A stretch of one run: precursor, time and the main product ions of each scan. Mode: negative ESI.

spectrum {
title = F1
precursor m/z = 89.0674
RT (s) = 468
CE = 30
71.013(100);87.008(94)
}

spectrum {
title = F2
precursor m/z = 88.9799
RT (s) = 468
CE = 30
132.967(80);149.982(72);151.753(83);157.621(75);187.830(74);239.096(76)
256.926(96);317.375(89);498.523(100);639.735(91);682.779(85);697.079(97)
776.270(89);855.866(91)
}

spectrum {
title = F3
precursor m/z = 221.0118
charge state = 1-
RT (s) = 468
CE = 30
148.990(22);221.012(100)
}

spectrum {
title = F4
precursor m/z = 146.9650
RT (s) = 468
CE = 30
57.975(13);61.956(2);61.987(100);89.023(1);146.965(2)
}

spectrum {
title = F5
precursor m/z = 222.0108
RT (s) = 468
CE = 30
123.901(3);148.990(7);149.990(8);149.994(3);222.014(100)
}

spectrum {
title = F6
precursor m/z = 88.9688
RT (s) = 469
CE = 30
71.013(100);87.008(66);88.969(84)
}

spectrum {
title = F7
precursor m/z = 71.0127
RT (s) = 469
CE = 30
53.002(5);71.013(100)
}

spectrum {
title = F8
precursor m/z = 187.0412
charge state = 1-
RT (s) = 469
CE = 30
71.013(1);89.023(3);115.020(11);187.041(100)
}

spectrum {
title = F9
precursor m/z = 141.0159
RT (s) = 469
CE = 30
50.905(1);58.984(3);59.013(100);65.953(2);92.073(2);112.987(6)
141.020(58)
}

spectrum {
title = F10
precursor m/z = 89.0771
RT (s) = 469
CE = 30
71.013(100);87.008(93);89.076(29);89.079(33)
}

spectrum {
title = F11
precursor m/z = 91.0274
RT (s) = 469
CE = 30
50.002(2);64.018(1);71.013(1);73.017(2);89.012(2);91.028(100)
}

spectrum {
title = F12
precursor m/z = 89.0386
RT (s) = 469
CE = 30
158.076(75);158.186(82);168.267(69);187.586(79);189.711(90);279.903(73)
462.921(78);462.961(80);838.510(82);1266.221(97);1354.181(86);1436.402(92)
1495.331(86);1988.142(93);2218.747(100)
}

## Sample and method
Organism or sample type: Mus musculus
Instrument: Thermo Q Exactive HF-X Orbitrap
Preparation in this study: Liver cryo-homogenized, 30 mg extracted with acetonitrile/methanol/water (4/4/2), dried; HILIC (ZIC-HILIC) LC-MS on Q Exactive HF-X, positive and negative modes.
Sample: method: HILIC negative mode; material: Liver; treatment: fed (control); extract: acetonitrile/methanol/water 4/4/2; genotype: wild type
Project: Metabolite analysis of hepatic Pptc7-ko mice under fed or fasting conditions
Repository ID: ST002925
